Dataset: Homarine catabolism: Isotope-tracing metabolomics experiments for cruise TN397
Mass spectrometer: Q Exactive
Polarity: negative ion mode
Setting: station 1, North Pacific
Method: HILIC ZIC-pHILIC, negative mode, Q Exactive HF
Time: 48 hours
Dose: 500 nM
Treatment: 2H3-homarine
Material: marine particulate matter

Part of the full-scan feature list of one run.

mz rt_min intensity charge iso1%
169.0512 17.85 8.9e4 - -
122.0713 17.85 7.0e4 - -
100.9981 17.85 5.5e4 - -
126.0663 17.85 5.4e4 - -
185.0462 17.85 5.0e4 - -
112.0029 17.85 4.7e4 - -
144.0194 17.85 4.6e4 - -
199.0734 17.85 4.4e4 - -
133.0397 17.86 2.0e5 - -
119.0604 17.86 1.2e5 - -
61.0359 17.86 1.2e5 - -
214.0814 17.86 7.4e4 - -
141.0660 17.86 5.3e4 - -
229.0842 17.86 4.7e4 - -
119.0434 17.86 4.1e4 - -
198.0781 17.88 1.4e5 - -
61.0272 17.88 1.1e5 - -
141.0296 17.88 9.2e4 - -
83.0320 17.88 5.6e4 - -
150.9586 17.88 5.3e4 - -
198.9557 17.88 5.2e4 - -
127.0140 17.88 4.6e4 - -
113.0345 17.90 2.1e5 - -
61.0046 17.90 7.0e4 - -
96.0192 17.90 6.8e4 - -
66.0166 17.90 6.6e4 - -
123.0666 17.90 5.3e4 - -
214.9334 17.90 5.2e4 - -
102.0185 17.90 4.3e4 - -
242.1049 17.93 4.5e4 - -
108.0322 17.93 4.4e4 - -
146.0351 17.94 1.7e5 - -
164.0571 17.94 5.8e4 - -
213.0889 17.94 5.5e4 - -
219.0883 17.94 4.9e4 - -
153.0661 17.94 4.8e4 - -
227.1048 17.94 4.3e4 - -
88.9869 17.96 4.0e4 - -
205.1594 17.97 5.5e4 - -
228.0698 17.99 4.9e4 - -
243.0999 18.02 5.1e4 - -
188.0936 18.02 4.1e4 - -
203.0568 18.02 4.0e4 - -
158.9556 18.02 4.0e4 - -
98.9548 18.02 3.9e4 - -
82.0480 18.04 4.3e4 - -
160.0701 18.04 3.9e4 - -
115.0057 18.05 6.7e4 - -
172.9573 18.05 5.2e4 - -
61.0175 18.07 3.7e5 - -
92.0130 18.07 5.5e4 - -
178.0728 18.07 4.9e4 - -
99.0076 18.07 4.8e4 - -
117.0197 18.08 1.2e5 - -
176.0572 18.08 6.2e4 - -
66.0166 18.08 5.1e4 - -
85.0031 18.10 6.0e4 - -
108.0322 18.10 4.3e4 - -
93.0002 18.10 4.2e4 - -
139.0616 18.13 5.8e4 - -
131.0434 18.13 5.5e4 - -
198.9556 18.14 5.0e4 - -
123.0382 18.16 4.6e4 - -
155.0355 18.19 8.5e4 - -
84.0443 18.21 6.7e4 - -
153.0297 18.21 6.4e4 - -
155.0452 18.21 4.5e4 - -
172.9762 18.22 8.5e4 - -
108.0444 18.22 5.8e4 - -
135.0384 18.22 5.4e4 - -
88.0393 18.22 4.2e4 - -
61.0360 18.24 1.2e5 - -
61.0368 18.24 7.1e4 - -
214.9334 18.24 5.1e4 - -
136.9391 18.25 5.1e4 - -
211.9115 18.25 4.6e4 - -
227.0576 18.25 4.4e4 - -
124.0506 18.27 4.8e5 - -
110.0430 18.27 1.9e5 - -
117.0192 18.27 1.2e5 - -
107.0368 18.27 1.0e5 - -
117.0448 18.27 9.8e4 - -
154.0614 18.27 8.8e4 - -
232.0840 18.27 5.5e4 - -
207.0883 18.27 5.0e4 - -
226.0733 18.27 4.2e4 - -
113.0234 18.27 3.9e4 - -
61.0271 18.30 9.6e4 - -
213.0736 18.32 9.6e4 - -
214.0806 18.32 8.7e4 - -
188.0935 18.33 5.4e4 - -
123.0302 18.35 7.3e4 - -
148.9610 18.36 3.1e5 1 16
208.9496 18.38 4.6e4 - -
99.0076 18.39 4.5e4 - -
61.0174 18.41 4.1e5 - -
134.0543 18.41 4.0e4 - -
119.0240 18.42 2.3e5 - -
156.9423 18.42 1.2e5 - -
172.0509 18.42 6.1e4 - -
229.0842 18.42 5.5e4 - -
103.0290 18.42 5.1e4 - -
255.1000 18.42 4.6e4 - -
215.0936 18.42 4.2e4 - -
239.1055 18.42 4.2e4 - -
176.0654 18.42 4.0e4 - -
137.0710 18.44 5.2e4 - -
92.0130 18.44 5.0e4 - -
96.0556 18.46 2.1e5 - -
115.0291 18.46 1.3e5 - -
185.0463 18.46 6.8e4 - -
190.0617 18.46 5.9e4 - -
118.0036 18.46 5.9e4 - -
112.0505 18.46 5.7e4 - -
164.0652 18.46 5.7e4 - -
144.0194 18.46 5.2e4 - -
182.0465 18.46 4.8e4 - -
168.0771 18.46 4.7e4 - -
88.0393 18.46 4.5e4 - -
146.0463 18.46 4.3e4 - -
135.0384 18.46 4.3e4 - -
112.0029 18.50 5.6e4 - -
155.0453 18.52 6.1e4 - -
91.0209 18.53 2.2e5 - -
82.9598 18.53 6.1e4 - -
232.0840 18.53 4.7e4 - -
180.9575 18.53 4.5e4 - -
99.0076 18.53 4.5e4 - -
139.0616 18.53 4.1e4 - -
173.0826 18.55 1.6e5 - -
110.0236 18.55 1.0e5 - -
151.0505 18.55 9.9e4 - -
61.0368 18.55 9.3e4 - -
174.0778 18.55 9.0e4 - -
199.0620 18.55 6.9e4 - -
84.0443 18.55 6.1e4 - -
217.0726 18.55 4.5e4 - -
124.0393 18.55 4.2e4 - -
107.0239 18.57 4.6e5 - -
203.0934 18.57 7.9e4 - -
121.0590 18.57 7.0e4 - -
162.0302 18.57 6.8e4 - -
211.0734 18.57 6.1e4 - -
69.0163 18.57 5.0e4 - -
226.8774 18.57 4.5e4 - -
151.0698 18.57 4.3e4 - -
168.0408 18.58 5.4e4 - -
150.9586 18.58 5.2e4 - -
208.9496 18.58 5.0e4 - -
180.0772 18.60 6.8e4 - -
68.0242 18.63 5.4e4 - -
117.9276 18.63 4.8e4 - -
83.0320 18.63 4.7e4 - -
205.1594 18.64 4.9e4 - -
192.0774 18.64 4.3e4 - -
200.0938 18.66 1.1e5 - -
185.0826 18.66 9.5e4 - -
132.0193 18.66 9.0e4 - -
148.0620 18.66 8.3e4 - -
177.0411 18.66 7.8e4 - -
93.0195 18.66 5.1e4 - -
178.0728 18.66 5.1e4 - -
243.0999 18.66 4.8e4 - -
228.0697 18.66 4.7e4 - -
194.9054 18.66 4.6e4 - -
126.0662 18.66 4.2e4 - -
167.0568 18.67 6.1e4 - -
220.0836 18.67 4.7e4 - -
214.0802 18.69 8.7e4 - -
158.0545 18.69 4.2e4 - -
124.0506 18.71 4.1e5 - -
144.0558 18.71 2.0e5 - -
108.0556 18.71 1.6e5 - -
161.0825 18.71 1.1e5 - -
61.0268 18.71 8.3e4 - -
119.0434 18.71 6.9e4 - -
185.0462 18.71 6.0e4 - -
136.0142 18.71 5.1e4 - -
188.0936 18.71 5.0e4 - -
182.0564 18.71 4.8e4 - -
117.0197 18.72 1.4e5 - -
134.8937 18.72 1.2e5 - -
158.0352 18.72 7.9e4 - -
136.9390 18.72 7.7e4 - -
115.0058 18.74 6.7e4 - -
213.0893 18.74 5.0e4 - -
230.1046 18.75 5.2e4 - -
139.0616 18.75 4.0e4 - -
61.0056 18.78 5.2e4 - -
240.8958 18.78 5.0e4 - -
182.0465 18.80 4.2e4 - -
158.9246 18.81 4.2e5 - -
78.9579 18.81 1.2e5 - -
138.9313 18.83 1.2e5 - -
181.0726 18.83 4.9e4 - -
203.0571 18.83 4.7e4 - -
92.0130 18.83 4.6e4 - -
211.0736 18.83 4.6e4 - -
103.0291 18.83 4.3e4 - -
242.1048 18.83 4.1e4 - -
206.0681 18.83 3.9e4 - -
109.0033 18.83 3.9e4 - -
199.0734 18.84 4.9e4 - -
61.0174 18.86 3.4e5 - -
61.0368 18.86 6.3e4 - -
205.1595 18.86 5.5e4 - -
243.1000 18.86 5.1e4 - -
61.0102 18.86 4.9e4 - -
150.9587 18.86 4.5e4 - -
89.0133 18.88 2.6e5 - -
68.0242 18.88 6.2e4 - -
122.0713 18.88 5.8e4 - -
219.0884 18.88 5.2e4 - -
156.0406 18.88 4.9e4 - -
260.8738 18.88 4.6e4 - -
103.0389 18.88 4.1e4 - -
80.0242 18.89 7.0e4 - -
152.0823 18.89 4.2e4 - -
217.0727 18.91 5.8e4 - -
123.0666 18.91 5.5e4 - -
108.0322 18.91 4.0e4 - -
61.1154 18.92 2.3e5 - -
61.9981 18.99 1.1e5 - -
214.0810 18.99 9.7e4 - -
123.0553 19.00 4.7e5 - -
124.0506 19.00 4.3e5 - -
114.0186 19.00 1.7e5 - -
216.0889 19.00 1.4e5 - -
100.0393 19.00 1.4e5 - -
158.0716 19.00 7.6e4 - -
149.0348 19.00 6.5e4 - -
112.0505 19.00 5.7e4 - -
158.0546 19.00 5.1e4 - -
88.0393 19.00 4.8e4 - -
215.0937 19.00 4.7e4 - -
172.0702 19.00 4.6e4 - -
61.0011 19.02 4.3e5 - -
96.0556 19.02 2.1e5 - -
125.0711 19.02 6.9e4 - -
80.0242 19.02 6.6e4 - -
157.0113 19.02 6.4e4 - -
93.0196 19.02 5.7e4 - -
146.0464 19.02 4.6e4 - -
131.0434 19.02 4.6e4 - -
207.0884 19.02 4.3e4 - -
61.0274 19.03 6.5e4 - -
215.0095 19.03 4.7e4 - -
117.0196 19.05 1.4e5 - -
141.0660 19.05 5.3e4 - -
164.0652 19.05 5.1e4 - -
229.0844 19.05 4.3e4 - -
115.0390 19.07 1.6e5 - -
180.9576 19.07 5.0e4 - -
214.9335 19.07 4.9e4 - -
176.0654 19.07 4.1e4 - -
139.0615 19.08 4.3e4 - -
92.0130 19.10 4.1e4 - -
205.1594 19.11 4.5e4 - -
134.8937 19.14 8.8e4 - -
136.9390 19.14 6.4e4 - -
135.0384 19.16 5.3e4 - -
137.0710 19.16 4.4e4 - -
61.0368 19.18 7.3e4 - -
143.0704 19.18 4.6e4 - -
61.0174 19.19 3.4e5 - -
192.9720 19.19 4.8e4 - -
61.0270 19.21 9.0e4 - -
172.9573 19.21 4.2e4 - -
82.9598 19.22 5.8e4 - -
232.0839 19.22 4.0e4 - -
180.9575 19.24 6.2e4 - -
208.9496 19.24 5.2e4 - -
218.0680 19.25 6.4e4 - -
255.1002 19.25 5.8e4 - -
94.9631 19.27 6.2e4 - -
227.0575 19.27 4.1e4 - -
61.0266 19.28 6.4e4 - -
102.0185 19.28 5.0e4 - -
108.0192 19.30 3.5e5 - -
118.0037 19.30 5.3e4 - -
69.0163 19.30 5.1e4 - -
126.0186 19.30 5.1e4 - -
109.9409 19.30 5.0e4 - -
103.0390 19.30 4.6e4 - -
122.0237 19.30 4.3e4 - -
220.0837 19.32 4.1e4 - -
149.0541 19.33 8.4e4 - -
152.0821 19.33 4.1e4 - -
214.0806 19.35 8.3e4 - -
167.0568 19.35 6.3e4 - -
61.0359 19.39 1.0e5 - -
127.0139 19.41 5.1e4 - -
226.8750 19.41 4.0e4 - -
61.0010 19.42 4.6e5 - -
91.0389 19.42 6.3e4 - -
61.0271 19.44 1.1e5 - -
109.0032 19.44 4.9e4 - -
199.0620 19.46 8.1e4 - -
211.0734 19.46 6.3e4 - -
164.0652 19.46 5.5e4 - -
229.0842 19.46 4.6e4 - -
124.0506 19.47 4.4e5 - -
96.0556 19.47 1.7e5 - -
107.0368 19.47 9.9e4 - -
118.0036 19.47 7.0e4 - -
213.0885 19.47 5.6e4 - -
242.1046 19.47 5.5e4 - -
162.0301 19.47 5.4e4 - -
158.0546 19.47 4.1e4 - -
144.0195 19.47 4.0e4 - -
169.0513 19.49 6.7e4 - -
160.0702 19.49 5.0e4 - -
137.0710 19.49 4.7e4 - -
185.0463 19.49 4.3e4 - -
168.0771 19.50 5.6e4 - -
192.9720 19.50 4.9e4 - -
256.9466 19.50 4.5e4 - -
123.0666 19.50 4.4e4 - -
217.0727 19.50 4.1e4 - -
103.0291 19.53 4.4e4 - -
272.9244 19.55 6.2e4 - -
93.0002 19.57 7.1e4 - -
114.0550 19.58 5.8e4 - -
94.0287 19.60 2.2e5 - -
201.0778 19.60 1.7e5 - -
117.0198 19.60 1.3e5 - -
255.1000 19.60 4.4e4 - -
178.0727 19.60 4.1e4 - -
82.0480 19.61 5.0e4 - -
61.1154 19.63 2.2e5 - -
132.0386 19.63 7.5e4 - -
207.0883 19.63 6.1e4 - -
230.1047 19.63 5.7e4 - -
213.0883 19.63 5.5e4 - -
192.0773 19.63 5.3e4 - -
190.0616 19.63 4.9e4 - -
170.0465 19.63 4.2e4 - -
190.9180 19.63 4.2e4 - -
110.0369 19.63 4.0e4 - -
124.0506 19.64 4.2e5 - -
102.0549 19.64 6.4e4 - -
226.0732 19.64 4.2e4 - -
114.0186 19.67 2.0e5 - -
156.0405 19.67 4.2e4 - -
140.9646 19.69 1.3e5 - -
93.0196 19.69 5.8e4 - -
217.0726 19.69 4.5e4 - -
213.0735 19.71 8.1e4 - -
114.0550 19.71 5.6e4 - -
61.0361 19.72 1.2e5 - -
93.0334 19.74 2.7e5 - -
87.0076 19.74 1.9e5 - -
93.0276 19.74 7.2e4 - -
149.9618 19.74 5.4e4 - -
99.0076 19.74 5.0e4 - -
102.0186 19.75 4.8e4 - -
232.0840 19.77 4.8e4 - -
117.0910 19.78 5.1e4 - -
220.0836 19.81 6.6e4 - -
168.0407 19.81 5.8e4 - -
190.9183 19.81 4.9e4 - -
230.1046 19.81 4.5e4 - -
76.9902 19.83 2.3e5 - -
61.9981 19.83 1.0e5 - -
214.0798 19.85 8.1e4 - -
173.1037 19.85 6.9e4 - -
185.0462 19.85 4.0e4 - -
99.0189 19.86 3.7e5 - -
182.0465 19.86 5.9e4 - -
207.0883 19.86 5.1e4 - -
93.0002 19.86 5.0e4 - -
124.0226 19.86 4.7e4 - -
164.0570 19.86 4.5e4 - -
208.9495 19.86 4.1e4 - -
104.0243 19.88 1.6e5 - -
213.0736 19.88 9.4e4 - -
228.0697 19.89 5.2e4 - -
108.0444 19.91 7.2e4 - -
141.0660 19.91 6.4e4 - -
219.0883 19.91 6.2e4 - -
139.0616 19.91 5.6e4 - -
144.0194 19.91 4.7e4 - -
103.0390 19.91 4.3e4 - -
117.0198 19.92 1.3e5 - -
136.9391 19.92 6.4e4 - -
190.0617 19.92 4.9e4 - -
171.1383 19.95 7.0e4 - -
205.1594 19.97 5.0e4 - -
181.0726 19.99 4.8e4 - -
156.0406 19.99 4.8e4 - -
102.0186 19.99 4.6e4 - -
135.9442 20.00 3.1e5 - -
214.9335 20.02 4.6e4 - -
162.0777 20.03 9.5e4 - -
225.0891 20.03 7.7e4 - -
168.0771 20.03 6.6e4 - -
146.0463 20.03 5.4e4 - -
242.1048 20.03 5.1e4 - -
114.0551 20.03 4.8e4 - -
137.0711 20.03 4.8e4 - -
